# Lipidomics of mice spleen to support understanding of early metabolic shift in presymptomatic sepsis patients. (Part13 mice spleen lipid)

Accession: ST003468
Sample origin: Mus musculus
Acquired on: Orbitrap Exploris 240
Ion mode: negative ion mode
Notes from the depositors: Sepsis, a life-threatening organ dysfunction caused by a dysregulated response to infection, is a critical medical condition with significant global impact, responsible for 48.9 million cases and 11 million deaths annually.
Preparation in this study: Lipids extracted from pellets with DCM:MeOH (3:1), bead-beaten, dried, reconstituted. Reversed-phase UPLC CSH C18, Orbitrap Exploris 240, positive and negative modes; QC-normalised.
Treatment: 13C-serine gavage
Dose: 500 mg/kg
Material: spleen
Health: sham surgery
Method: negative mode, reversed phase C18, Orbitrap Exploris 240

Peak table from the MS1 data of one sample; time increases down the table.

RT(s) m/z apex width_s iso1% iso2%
134 432.161 1.8e5 5 - -
134 515.189 1.6e5 3 - -
134 346.018 1.6e5 5 - -
135 666.005 6.6e5 3 47 34
135 464.074 3.6e5 3 21 79
135 655.063 2.4e5 5 64 22
135 659.969 1.5e5 3 - -
136 785.092 1.2e6 4 59 -
136 637.051 1.2e6 4 48 36
136 655.976 1.1e6 3 53 62
136 707.076 6.3e5 3 64 77
136 210.950 6.2e5 7 - -
136 734.095 5.1e5 3 57 60
136 647.945 4.7e5 3 56 33
136 680.057 3.2e5 5 69 -
136 493.242 2.8e5 8 31 -
136 591.118 2.6e5 3 44 41
136 816.021 5.6e5 3 65 59
136 670.029 5.1e5 5 55 -
136 645.948 3.9e5 4 66 -
136 299.002 2.1e5 6 - -
136 217.865 2.1e5 7 - -
136 537.114 2.1e5 5 47 38
137 651.105 1.3e6 5 51 18
137 805.993 1.0e6 4 58 74
137 787.066 9.1e5 3 69 54
137 682.034 5.4e5 3 - -
137 221.843 3.6e5 5 - -
137 660.001 3.0e5 5 - -
137 215.868 2.6e5 7 - -
137 573.090 2.4e5 5 36 56
137 684.033 1.6e5 3 - -
137 600.109 1.5e5 4 62 32
138 672.005 1.3e6 4 47 61
138 256.955 5.8e5 7 - -
138 663.973 5.6e5 3 47 37
138 219.845 5.6e5 6 - -
138 795.964 2.8e5 4 64 99
138 683.059 2.2e5 4 42 60
138 661.001 2.1e5 4 - -
138 700.020 1.6e5 3 71 65
138 661.978 4.9e5 3 51 -
138 205.840 2.7e5 5 - -
138 207.837 2.7e5 5 - -
138 341.049 2.3e5 5 - -
140 525.112 6.0e5 7 - -
140 464.314 6.0e5 4 - -
140 526.109 3.5e5 6 - -
140 595.016 2.9e5 7 - -
141 583.986 8.5e5 5 58 -
141 1013.128 7.4e5 5 - -
141 203.074 7.1e5 5 - -
141 1012.127 6.2e5 7 - -
141 627.067 6.0e5 5 57 -
141 645.073 5.0e5 4 56 -
141 545.038 3.8e5 4 - -
141 227.495 3.0e5 6 - -
141 553.009 2.7e5 6 - -
142 549.090 1.2e6 5 44 52
142 608.987 1.1e6 5 52 76
142 417.071 1.0e6 4 34 -
142 1014.125 9.2e5 4 65 57
142 947.197 8.2e5 3 65 87
142 533.117 8.1e5 5 51 31
142 645.991 7.1e5 5 50 63
142 544.038 5.6e5 4 - -
142 619.016 5.6e5 5 - -
142 593.096 5.4e5 4 - -
142 551.011 4.9e5 5 - -
142 371.065 4.3e5 4 - -
142 201.071 4.1e5 5 - -
142 656.021 3.5e5 6 - -
142 974.155 3.4e5 4 - -
142 532.121 3.2e5 5 - -
142 629.988 3.2e5 8 - -
142 561.039 2.7e5 6 - -
142 253.773 2.0e5 6 - -
142 524.112 1.3e6 6 - -
142 594.014 7.4e5 6 - -
142 591.137 5.9e5 5 39 -
142 551.147 4.3e5 5 45 -
142 445.084 3.7e5 6 - -
142 621.092 3.4e5 5 - -
143 811.319 7.3e5 3 66 -
143 610.061 3.1e5 3 - -
144 567.087 4.2e5 4 - -
144 235.926 3.1e5 31 - -
145 1022.154 4.9e5 3 98 92
145 568.089 2.5e5 3 - -
145 711.072 2.5e5 4 - -
145 683.056 1.7e5 4 - -
145 595.095 8.7e5 5 46 35
145 795.964 7.2e5 4 77 93
145 805.993 7.0e5 5 63 70
145 785.092 6.6e5 4 65 -
145 652.044 6.4e5 5 45 26
145 707.076 5.9e5 4 53 62
145 799.959 4.0e5 3 59 -
145 656.067 3.2e5 4 - -
145 691.997 2.3e5 4 59 54
145 637.142 2.3e5 4 - -
145 373.045 1.7e5 4 - -
145 681.968 1.7e5 3 - -
145 294.885 1.6e5 17 - -
145 1058.131 1.6e5 3 - -
146 670.028 1.2e6 5 58 77
146 787.065 9.9e5 4 67 59
146 623.955 8.9e5 4 39 53
146 635.980 7.2e5 4 36 18
146 621.957 6.5e5 5 47 -
146 680.057 5.0e5 5 52 35
146 734.095 1.8e5 3 - -
147 659.999 7.5e5 5 49 98
147 663.995 3.0e5 7 35 24
147 654.991 1.6e5 4 - -
147 256.955 5.6e5 29 - -
149 210.950 6.5e5 29 - -
151 547.092 4.4e5 5 38 -
151 566.017 2.1e5 5 41 59
151 555.988 1.7e5 5 33 72
153 711.073 1.7e5 7 48 41
153 729.995 1.6e5 9 59 77
156 607.059 7.1e5 4 41 30
156 615.955 3.0e5 4 43 89
156 625.983 2.8e5 4 45 69
158 547.092 1.8e5 7 34 -
158 468.150 2.0e5 4 23 70
158 504.129 1.9e5 5 30 94
159 680.057 1.8e5 5 57 44
160 221.025 2.5e5 29 - -
161 671.099 3.8e5 4 60 52
161 257.819 1.6e5 27 - -
162 465.304 1.1e6 5 30 3
162 219.845 6.8e5 28 - -
164 207.837 4.2e5 28 - -
164 205.840 4.0e5 28 - -
167 209.834 1.6e5 28 - -
168 547.092 1.5e5 5 42 22
168 651.103 8.8e5 6 55 33
168 670.028 7.8e5 5 50 66
168 221.842 4.6e5 28 - -
168 680.057 3.9e5 5 50 40
168 659.999 3.1e5 6 - -
168 215.868 2.9e5 28 - -
168 341.049 2.7e5 29 - -
168 217.866 2.2e5 27 - -
168 662.997 1.6e5 6 - -
169 299.002 2.2e5 28 6 -
169 229.874 1.6e5 28 - -
170 493.242 2.4e5 29 29 -
171 255.822 1.7e5 27 - -
172 232.764 1.8e5 37 - -
173 732.022 4.4e5 8 - -
174 771.992 1.1e6 8 51 -
174 740.012 5.8e5 8 - -
174 793.110 4.4e5 8 - -
174 769.129 3.4e5 7 - -
174 770.130 3.2e5 3 - -
174 757.025 6.1e5 8 61 -
175 680.158 6.6e5 5 - -
175 738.081 6.3e5 5 60 33
175 689.138 3.6e5 6 - -
175 741.135 3.0e5 8 - -
175 760.023 2.3e5 8 - -
175 761.028 2.1e5 7 - -
175 1307.206 2.1e5 7 - -
175 255.770 1.8e5 8 - -
176 203.087 1.4e6 6 - -
176 635.150 1.1e6 5 50 32
176 299.043 9.5e5 5 - -
176 224.027 8.8e5 5 - -
176 225.025 7.5e5 5 - -
176 773.990 6.8e5 8 50 -
176 203.074 6.4e5 4 - -
176 709.077 6.3e5 5 33 -
176 775.105 6.3e5 8 - -
176 317.072 5.3e5 4 - -
176 433.102 4.9e5 4 - -
176 699.049 4.0e5 5 54 71
176 697.127 3.7e5 8 68 -
176 634.153 3.2e5 5 - -
176 700.125 3.2e5 7 - -
176 570.846 2.9e5 10 - -
176 285.065 2.9e5 4 - -
176 672.150 2.8e5 7 - -
176 357.085 2.5e5 3 - -
176 201.071 2.4e5 7 - -
176 638.834 1.8e5 7 - -
176 804.058 5.8e5 7 52 -
176 1271.232 5.3e5 5 - -
176 777.103 3.5e5 7 - -
176 359.083 3.5e5 4 - -
176 794.110 2.8e5 8 70 -
176 372.901 2.8e5 31 - -
176 1333.207 2.6e5 6 - -
176 521.082 2.4e5 3 - -
176 716.156 2.3e5 5 - -
176 723.146 2.2e5 7 - -
176 731.118 2.1e5 7 - -
176 884.032 2.0e5 3 - -
176 771.128 1.9e5 8 - -
176 227.492 1.8e5 8 - -
177 507.121 3.8e5 7 - -
177 822.063 3.4e5 7 82 -
178 794.030 8.4e5 8 54 70
178 769.995 8.1e5 8 55 -
178 776.105 4.3e5 8 - -
178 1270.229 3.7e5 6 - -
178 733.023 2.4e5 7 - -
178 739.013 1.1e6 9 - -
178 730.119 7.6e5 8 - -
178 745.114 7.2e5 7 69 68
178 759.022 4.9e5 8 - -
178 699.124 3.9e5 8 - -
178 655.068 3.4e5 6 - -
178 767.154 3.2e5 7 - -
178 767.053 2.6e5 4 55 -
178 806.058 2.4e5 3 - -
178 775.988 2.2e5 3 - -
179 742.051 4.6e5 9 55 -
179 741.012 2.9e5 8 - -
180 992.420 3.8e5 3 76 -
180 711.070 3.5e5 4 50 31
180 991.418 3.4e5 3 - -
180 730.995 1.6e5 4 - -
181 518.143 9.3e5 4 28 90
181 955.283 3.3e5 5 87 51
181 445.275 3.3e5 4 22 -
181 954.281 3.3e5 5 - -
181 492.194 1.2e6 4 29 30
181 473.270 7.1e5 4 23 -
181 502.223 6.4e5 4 36 -
181 631.078 3.7e5 5 44 63
181 935.356 3.0e5 6 67 44
181 522.136 2.9e5 4 - -
181 505.172 2.7e5 3 - -
181 480.171 2.2e5 3 - -
181 964.310 2.0e5 5 82 66
181 570.211 2.0e5 4 - -
182 505.051 4.8e5 4 48 38
182 384.161 3.1e5 5 29 -
182 486.159 2.9e5 5 33 -
182 355.158 2.9e5 4 37 -
182 791.123 2.7e5 4 71 52
182 467.190 1.9e5 5 22 -
182 462.116 1.7e5 8 - -
183 641.107 9.1e5 3 56 39
183 373.045 4.7e5 5 35 -
183 421.226 3.1e5 5 - -
183 426.103 2.8e5 5 17 59
183 299.027 2.7e5 5 - -
183 374.132 2.0e5 5 27 38
183 255.233 1.8e5 3 - -
183 476.085 1.7e5 5 28 59
183 416.074 9.8e5 5 18 83
183 420.068 2.5e5 5 24 -
183 219.892 1.6e5 6 - -
185 735.019 8.3e5 3 - -
185 738.013 6.5e5 3 42 -
185 207.837 2.3e5 7 - -
185 205.840 2.2e5 5 - -
185 341.049 1.7e5 3 - -
186 210.950 4.8e5 9 - -
186 219.845 4.2e5 8 - -
186 256.955 4.0e5 10 - -
186 221.842 3.6e5 7 - -
186 651.101 2.6e5 2 68 32
186 670.028 2.3e5 2 46 -
186 729.995 2.1e5 3 - -
186 299.002 1.9e5 8 - -
186 215.868 1.8e5 8 - -
186 257.819 1.6e5 4 - -
187 522.136 6.1e5 2 - -
187 493.242 3.0e5 9 - -
187 221.025 2.7e5 10 - -
187 571.111 1.8e5 3 40 59
187 655.068 1.1e6 3 55 39
187 224.027 2.7e5 8 - -
187 486.159 2.7e5 3 - -
187 225.025 2.2e5 5 - -
187 480.170 1.8e5 4 - -
187 505.172 1.8e5 2 - -
188 297.047 8.1e5 7 24 -
188 445.275 4.0e5 6 - -
188 541.257 2.6e5 7 27 -
189 265.148 6.3e5 4 13 -
189 717.105 5.0e5 5 74 53
189 700.168 4.9e5 6 31 -
189 249.978 3.1e5 16 - -
189 457.298 3.0e5 6 33 -
189 762.426 2.0e5 3 42 44
189 603.228 1.8e5 5 26 -
189 421.226 1.4e6 5 24 -
189 339.200 1.0e6 5 28 -
189 808.572 9.1e5 4 41 15
189 297.153 8.9e5 4 17 -
189 791.582 7.1e5 3 42 12
189 632.181 5.3e5 6 32 -
189 277.184 5.0e5 5 17 -
189 291.200 4.5e5 5 15 -
189 281.249 3.3e5 3 - -
189 772.454 3.3e5 3 59 -
189 293.179 3.3e5 4 - -
189 309.174 3.3e5 5 - -
189 310.931 2.6e5 44 - -
189 523.252 2.4e5 7 29 -
189 305.215 2.3e5 5 - -
189 320.886 2.2e5 5 - -
189 1470.183 1.9e5 3 73 -
189 781.556 1.8e5 3 54 69
189 1081.905 1.8e5 3 57 -
189 353.200 1.8e5 5 - -
189 790.586 1.7e5 3 - -
189 821.115 1.7e5 4 69 63
189 337.205 1.6e5 5 - -
189 843.488 1.5e5 3 - -
190 502.223 8.5e5 5 27 6
190 457.226 8.4e5 3 29 -
190 731.065 5.1e5 5 68 48
190 403.306 4.8e5 4 27 -
190 570.211 4.8e5 6 27 -
190 739.567 2.6e5 5 47 -
190 248.900 2.4e5 6 - -
190 807.576 2.4e5 4 - -
190 768.155 2.3e5 5 38 -
191 235.926 3.4e5 42 - -
191 861.458 1.6e5 5 - -
191 597.079 5.4e5 3 54 38
191 371.066 5.4e5 6 25 18
191 299.026 4.9e5 5 19 12
191 519.104 2.0e5 5 47 -
191 669.120 2.0e5 3 - -
192 492.195 7.0e5 8 32 31
192 505.172 2.7e5 3 - -
192 480.170 2.6e5 3 - -
193 522.136 7.9e5 3 22 -
193 486.159 3.6e5 3 - -
193 709.096 3.3e5 3 - -
193 785.092 3.1e5 3 55 -
193 215.868 1.9e5 3 - -
193 516.147 1.9e5 3 - -
193 631.078 1.8e5 3 - -
193 754.076 3.5e5 3 60 51
193 493.242 3.4e5 6 29 -
193 541.149 3.2e5 3 30 63
193 299.002 1.7e5 3 - -
193 645.132 1.7e5 9 - -
194 684.060 9.2e5 3 37 54
194 674.128 1.4e6 3 62 43
194 568.089 4.5e5 3 - -
194 1223.271 4.1e5 3 102 -
194 593.122 3.8e5 5 38 -
194 585.137 3.0e5 8 - -
194 699.108 2.9e5 3 - -
194 670.116 2.4e5 4 - -
195 735.996 1.3e6 3 65 109
195 567.088 7.4e5 5 - -
195 463.095 5.3e5 5 40 30
195 569.086 2.9e5 3 - -
195 729.098 2.6e5 3 - -
195 589.070 2.5e5 3 - -
195 227.493 1.7e5 5 - -
196 598.130 1.2e6 4 51 34
196 607.137 1.1e6 4 46 37
196 203.087 9.9e5 5 - -
196 668.033 9.6e5 4 54 -
196 1200.190 4.7e5 3 90 94
196 461.116 4.6e5 13 - -
196 623.109 4.5e5 4 50 65
196 491.090 4.3e5 5 - -
196 625.030 4.3e5 4 52 88
196 203.074 3.4e5 5 - -
196 679.063 2.8e5 4 - -
196 697.973 2.3e5 3 - -
196 201.071 1.9e5 5 - -
196 508.122 1.5e5 12 - -
196 1124.187 1.4e6 3 90 91
196 649.129 8.8e5 3 67 -
196 683.006 6.8e5 4 50 81
196 720.010 6.4e5 4 46 56
196 693.034 5.7e5 5 66 55
196 618.057 5.1e5 3 41 -
196 730.039 4.9e5 5 53 28
196 658.004 4.8e5 4 - -
196 678.061 3.9e5 4 - -
196 748.045 3.8e5 7 - -
196 719.091 2.8e5 3 73 -
196 695.110 2.3e5 5 - -
196 606.140 2.2e5 4 - -
196 635.060 2.0e5 5 - -
196 687.018 1.8e5 4 - -
196 1198.202 1.7e5 5 - -
197 701.084 3.1e5 4 - -
197 694.109 2.5e5 3 - -
198 745.116 2.5e5 4 - -
198 746.115 2.1e5 3 61 -
198 848.058 1.8e5 4 - -
198 740.015 1.7e5 3 - -
198 746.046 5.4e5 5 40 -
198 861.085 1.7e5 4 61 41
